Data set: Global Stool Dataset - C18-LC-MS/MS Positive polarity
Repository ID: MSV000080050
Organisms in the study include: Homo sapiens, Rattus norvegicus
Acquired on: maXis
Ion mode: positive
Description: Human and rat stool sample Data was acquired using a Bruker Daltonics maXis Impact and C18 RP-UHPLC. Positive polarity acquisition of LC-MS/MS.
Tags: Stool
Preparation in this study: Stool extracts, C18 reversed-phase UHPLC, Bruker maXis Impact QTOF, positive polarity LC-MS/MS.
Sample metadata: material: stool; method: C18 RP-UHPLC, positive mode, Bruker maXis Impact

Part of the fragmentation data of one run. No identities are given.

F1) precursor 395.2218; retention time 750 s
Ion m/z = 98.9616 98.9708 116.9725 131.0005 139.9986 142.9959 145.0143 153.0231 156.9844 158.9937 167.0322 170.9940 173.0099 174.9891 176.9857 184.9846 185.0057 187.0115 189.0073 190.0056 191.0009 199.0018 199.0237 203.0213 313.1674 315.1682 331.1796 349.1874
rel_int = 37 38 67 48 50 75 36 34 45 66 31 55 95 100 58 49 53 40 58 32 40 38 52 37 54 32 42 40

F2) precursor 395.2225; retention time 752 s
Ion m/z = 126.9709 130.9973 140.0037 154.9852 158.9958 160.9910 167.0120 170.9960 172.9911 173.0113 174.9920 176.9843 181.0535 184.9836 185.0115 186.9809 189.0067 191.0046 198.9951 199.0237 200.9931 209.0827 229.0802 272.1295 313.1685 331.1805 349.1919 351.1842
rel_int = 20 25 19 20 65 34 25 48 21 60 100 58 25 27 58 19 23 24 30 26 25 35 25 24 34 38 25 18

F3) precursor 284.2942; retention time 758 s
Ion m/z = 97.1037 98.9260 107.0870 115.9666 119.9713 134.0959 135.1176 143.0899 149.0547 149.1344 157.0038 172.9982 174.9935 177.1299 178.0093 183.8998 192.8712 199.2234 205.8827 214.2166 228.9011 230.8712 240.1213 247.2361 251.9196 269.2919 282.2256 284.2980
rel_int = 13 12 13 25 14 32 13 18 12 14 13 13 13 14 13 14 17 14 13 13 16 23 14 13 14 12 14 100

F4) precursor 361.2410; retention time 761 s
Ion m/z = 47.0413 52.9427 91.0545 104.9989 107.0415 115.0201 115.0480 118.9697 143.0156 144.0146 173.9172 184.8879 189.1227 196.9574 206.0938 207.1367 208.0331 210.9937 212.8515 215.1429 244.9940 251.9119 259.2109 271.0988 277.2040 310.7786 334.2458 359.2295
rel_int = 10 10 9 8 9 19 9 9 100 10 9 9 9 9 11 9 10 9 9 10 10 12 10 8 8 10 8 9

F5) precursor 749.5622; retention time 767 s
Ion m/z = 131.0816 147.1141 167.1052 175.1474 181.1274 189.1621 193.1211 207.1431 209.1486 215.1800 221.1549 229.1929 243.1669 243.2094 247.1736 249.1789 261.1880 321.2535 339.2700 340.2668 355.2545 357.2796 358.2827 713.5546
rel_int = 5 4 4 5 7 6 7 4 5 6 5 4 5 6 6 4 6 6 10 7 5 100 34 5

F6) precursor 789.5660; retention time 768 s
Ion m/z = 115.0736 166.0881 166.1368 212.1677 220.2548 283.2530 339.2212 351.2612 357.2885 358.7629 359.1169 365.3007 370.9198 395.2550 397.2651 415.2824 438.0270 460.1489 536.2087 611.0856 625.6572 655.4224 663.1905 715.0914 776.4288 787.5469 787.6537 789.5660
rel_int = 6 7 6 7 6 6 8 7 7 8 7 6 6 25 11 9 6 6 7 6 7 7 6 7 8 100 8 80

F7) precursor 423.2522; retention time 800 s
Ion m/z = 116.9688 118.9683 132.9916 139.0028 154.9986 155.0384 156.9785 158.9956 167.0340 169.0314 170.9957 173.0074 174.9893 176.9843 177.0047 184.9827 185.0080 189.0053 191.0037 195.0678 199.0007 199.0226 203.0211 221.0838 229.0635 241.0635 341.1931 359.2060
rel_int = 37 25 26 25 25 25 36 100 28 24 47 67 67 26 33 40 41 61 49 33 43 43 35 30 36 24 63 24

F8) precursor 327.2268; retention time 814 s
Ion m/z = 97.0613 117.0689 135.1123 151.1143 172.1280 192.8799 205.8790 207.1284 211.0939 216.1373 217.8804 220.8610 230.8850 234.8912 235.9070 240.1295 245.8805 252.1223 256.2577 258.1803 262.2461 262.8935 270.0906 281.1784 285.2931 325.2126 325.3234 327.2292
rel_int = 8 8 7 9 11 9 8 10 9 8 9 13 9 8 9 8 8 10 21 9 7 7 9 10 8 12 38 100

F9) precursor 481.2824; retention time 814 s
Ion m/z = 132.9858 149.1333 153.0631 185.0978 209.1260 211.0506 216.9289 217.0822 227.9066 229.1536 246.2359 249.9869 252.9565 256.0575 269.9174 275.1184 289.9587 296.1518 344.0325 345.2335 357.1441 398.0968 422.3548 444.7317 461.4246 462.4257 479.4418 481.2806
rel_int = 7 8 7 8 8 7 7 9 6 6 7 6 6 8 7 7 7 7 6 8 7 7 7 8 9 8 7 100

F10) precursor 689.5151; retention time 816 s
Ion m/z = 149.0978 155.1011 197.1630 199.2070 200.8730 239.0373 257.1784 265.1997 283.1685 312.2051 321.3217 323.7278 349.2173 383.0673 393.2532 396.2508 414.3375 438.7932 447.1832 481.2685 488.8201 511.8141 551.2184 551.5266 610.0612 663.7609 664.7394 689.5165
rel_int = 9 12 10 14 9 9 10 9 20 11 11 11 10 11 10 12 9 10 9 9 12 11 9 10 11 10 11 100

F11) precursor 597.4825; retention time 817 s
Ion m/z = 134.0838 138.9937 143.9538 180.0913 184.9843 190.0717 199.0180 213.7506 219.0431 254.2859 255.1900 283.8581 301.2175 303.1896 303.2215 304.1794 311.1384 329.2410 372.2286 402.9941 438.1750 463.1237 470.2672 509.3844 530.2943 579.4983 593.2892 597.4799
rel_int = 11 10 10 28 11 12 12 10 11 10 11 12 29 11 10 11 10 10 10 12 11 10 12 11 19 11 10 100

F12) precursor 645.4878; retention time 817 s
Ion m/z = 91.0542 111.1203 129.0860 141.1637 144.0778 160.1270 166.0874 172.0264 183.2124 184.8931 204.9987 221.1605 232.9729 234.1759 236.2275 243.1671 246.1425 264.2618 327.0374 333.2241 343.2589 395.1873 421.1753 441.2219 450.1138 516.6780 643.4960 645.4894
rel_int = 7 6 8 9 7 7 7 6 7 7 7 7 6 6 6 7 6 6 6 6 6 8 7 6 7 6 10 100

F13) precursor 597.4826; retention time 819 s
Ion m/z = 113.1366 175.1322 181.1277 192.9986 239.1352 248.0107 266.1749 283.1684 283.2554 296.1722 297.3159 301.2127 302.2170 319.2603 346.1855 417.2151 418.2755 421.9667 428.2002 429.1451 461.3568 466.3029 470.2693 471.2953 494.0372 564.3912 595.3350 597.4866
rel_int = 8 9 11 9 8 9 8 8 9 8 9 29 9 10 13 8 9 9 9 9 8 11 11 8 8 9 16 100

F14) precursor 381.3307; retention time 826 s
Ion m/z = 129.0450 135.1213 140.0876 143.0843 147.0874 149.0903 169.0306 174.9870 175.0346 186.2133 188.0270 193.1186 195.0611 223.0915 225.1180 246.0874 249.1731 277.1328 288.9606 321.1110 321.1751 323.2124 335.1965 340.3475 343.2182 345.2238 364.1078 381.3313
rel_int = 9 9 9 13 10 9 9 15 11 9 10 9 10 10 9 9 10 9 9 9 9 10 11 10 9 11 9 100

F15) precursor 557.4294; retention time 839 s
Ion m/z = 101.0639 126.1036 135.1047 183.0662 184.8996 218.0811 219.1715 260.0927 269.1755 271.8563 286.8182 301.1451 302.8308 307.1248 311.2982 345.2376 358.1086 363.2350 385.1069 389.2764 413.3651 423.1847 427.1337 435.1116 533.0142 541.2927 555.3832 557.4282
rel_int = 10 14 11 12 13 14 14 14 18 12 12 15 12 9 12 11 12 12 10 14 10 9 11 11 12 11 10 100

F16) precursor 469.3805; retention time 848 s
Ion m/z = 101.0679 114.9681 122.0980 140.0614 145.0666 184.8807 185.0024 195.0578 196.1225 202.0090 204.9579 216.0136 229.1978 237.9741 243.9228 255.2079 263.8279 275.0484 293.9449 298.8728 306.0633 363.8415 377.1789 399.1945 433.1899 449.2012 467.1513 469.3811
rel_int = 10 9 11 11 11 9 9 11 9 12 9 12 9 13 10 9 10 11 11 9 10 11 10 9 10 9 10 100

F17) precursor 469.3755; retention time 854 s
Ion m/z = 109.0984 133.0721 138.9693 180.9821 184.9776 186.9999 212.2638 237.1097 242.9547 246.1845 254.1605 255.0676 260.7273 271.2302 286.1649 304.1133 309.8753 325.1865 339.1442 354.1168 367.1278 394.1973 407.1881 407.3245 409.1705 433.1683 466.5018 467.4554
rel_int = 64 64 68 70 69 65 66 77 74 69 69 62 87 64 64 74 83 68 100 68 66 83 66 70 75 68 84 75

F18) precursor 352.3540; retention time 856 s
Ion m/z = 116.9671 125.8468 140.0047 145.0086 147.1157 149.0580 167.0869 172.0800 173.1220 194.1285 200.2018 201.1563 209.0816 216.0629 220.1020 241.1857 254.1320 260.1306 261.1801 281.3033 283.1132 284.2833 287.2285 296.1978 304.2605 327.9705 350.1927 352.3525
rel_int = 9 7 8 9 7 8 10 8 9 8 11 13 9 8 9 10 8 7 11 9 7 10 8 7 8 8 7 100

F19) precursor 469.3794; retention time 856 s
Ion m/z = 121.0655 137.1267 155.0680 162.9047 170.9918 176.0636 197.9217 199.9937 219.0504 230.0166 269.1000 283.9835 285.0363 298.2856 319.1428 336.0945 342.0019 393.3454 409.1778 421.2716 427.1945 442.9994 451.1699 466.2503 467.1665 467.2792 467.7993 469.3820
rel_int = 15 13 16 15 12 12 12 14 13 11 15 13 14 12 13 11 12 19 15 11 11 11 13 11 12 12 13 100

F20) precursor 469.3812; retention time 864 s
Ion m/z = 102.0712 148.9900 178.9713 182.1095 196.9942 198.9940 200.1706 215.0733 216.9167 217.0075 231.0999 233.8245 243.1249 266.1244 274.9747 345.2220 353.2231 355.2808 365.1877 372.1376 377.1982 396.3508 435.1975 435.2473 444.2676 454.3077 457.3931 469.3831
rel_int = 14 13 11 16 12 11 10 12 13 11 11 11 11 15 13 13 13 17 15 12 12 13 13 21 13 13 12 100

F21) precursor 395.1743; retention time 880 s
Ion m/z = 126.9711 128.0080 134.0908 140.0025 149.0219 155.0360 156.9850 158.9595 158.9902 160.9850 191.1052 199.9573 203.0216 211.0813 226.9402 229.0382 239.0356 261.1290 289.1219 291.2416 294.1253 322.2777 375.1585 379.3098 380.3160 382.1984 393.1301 393.1883
rel_int = 58 51 60 57 58 55 51 92 93 52 50 59 75 51 56 81 54 66 54 52 66 59 57 100 63 58 52 52

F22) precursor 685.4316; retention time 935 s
Ion m/z = 142.9373 175.1376 197.1102 280.0798 297.1106 323.2561 347.1331 397.2607 402.2764 404.9920 433.9662 480.3056 497.3392 497.8314 507.6722 519.3837 524.2513 553.6951 603.1489 610.3268 610.4103 649.7023 683.2813 683.3281 683.3749 683.4389 683.5099 685.4302
rel_int = 4 6 4 4 6 11 4 3 6 6 4 4 4 4 4 4 4 5 4 4 5 4 4 7 4 4 5 100

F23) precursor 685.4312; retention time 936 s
Ion m/z = 299.2009 302.7252 321.8603 343.2259 345.2343 369.4422 380.1942 392.1152 415.2123 460.2837 473.0279 497.3526 515.0666 515.2922 552.3957 573.0954 597.3635 608.3789 622.0108 622.5414 642.5378 645.2666 647.0250 683.1619 683.3958 683.4373 683.8583 685.4299
rel_int = 6 8 6 4 5 4 4 6 4 8 5 4 5 4 4 4 4 5 4 4 6 5 6 5 6 5 5 100

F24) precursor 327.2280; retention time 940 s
Ion m/z = 124.0745 135.1032 149.1053 158.9576 187.1156 192.8686 195.8815 200.8761 202.8671 210.8770 215.8918 217.8476 220.8668 230.8636 232.8730 233.8974 243.1487 245.8777 246.8855 251.9159 253.9122 263.8961 285.1794 287.2004 289.1474 311.3141 325.2183 327.2239
rel_int = 15 13 13 13 15 15 16 14 15 23 32 14 13 17 13 35 14 12 13 16 13 15 14 14 15 17 27 100

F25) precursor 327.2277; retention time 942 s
Ion m/z = 84.9008 114.9603 115.9638 135.9771 158.9672 173.1704 184.2256 202.8703 210.8815 211.8907 215.8919 218.8845 220.8652 220.9036 222.8608 223.8738 234.8611 238.8760 240.8673 243.1828 243.8873 245.8217 254.0897 256.8888 257.2043 319.8310 325.2066 327.2273
rel_int = 13 16 10 12 13 10 13 11 14 11 13 12 22 14 19 10 14 25 13 12 12 13 11 11 11 14 16 100

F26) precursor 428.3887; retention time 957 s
Ion m/z = 121.0622 142.0881 145.1060 150.0829 158.9640 171.0064 171.0246 173.1367 174.0376 226.9525 227.0226 235.0991 239.0411 248.1493 278.0880 279.9274 294.0288 359.2009 382.2053 383.2202 387.2074 391.2034 398.2408 412.3717 425.3559 426.2851 426.3541 428.3891
rel_int = 9 10 11 11 23 9 11 10 15 13 13 10 10 11 13 10 11 14 11 14 10 10 11 11 18 9 13 100

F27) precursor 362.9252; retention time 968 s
Ion m/z = 90.9764 107.0847 109.9671 144.0378 144.0999 145.9334 158.9620 163.0866 164.9194 167.9903 170.9650 192.0016 205.0906 217.0832 226.9482 227.1759 227.9556 251.1144 268.0994 268.9691 269.3018 288.1013 288.2397 348.1424 350.2038 360.1194 361.1481 361.3071
rel_int = 10 7 10 8 9 8 100 8 8 9 12 10 10 8 53 8 8 7 11 7 9 9 8 8 8 10 16 8

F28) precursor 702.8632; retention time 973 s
Ion m/z = 158.9642 226.9496 227.9551 291.9046 294.9360 362.9231 430.9141
rel_int = 26 100 6 5 9 18 10

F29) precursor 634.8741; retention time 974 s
Ion m/z = 90.9769 106.9488 135.0087 140.1306 158.8597 158.9633 160.9650 165.0571 180.2091 190.8952 206.9820 221.9362 224.0675 224.9342 226.9509 227.9534 228.9543 230.9965 238.9151 268.8612 294.9321 300.9266 322.0785 327.8691 362.9263 454.8293 611.4040 633.3375
rel_int = 13 5 5 6 5 61 5 5 5 5 5 5 6 5 100 10 14 5 5 5 9 6 5 5 6 5 5 5

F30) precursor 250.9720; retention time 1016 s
Ion m/z = 97.9935 100.9705 101.9575 109.0701 114.9647 115.9590 133.9702 133.9987 145.0841 145.9809 158.8042 158.9269 158.9720 163.0048 164.8320 165.9696 167.9104 177.1081 184.9465 187.9293 188.9699 205.9361 207.8661 208.8728 215.0692 226.8786 229.8403 230.9778
rel_int = 13 11 14 15 10 100 31 12 13 15 12 11 11 13 11 11 16 12 11 12 17 11 11 11 11 11 12 12
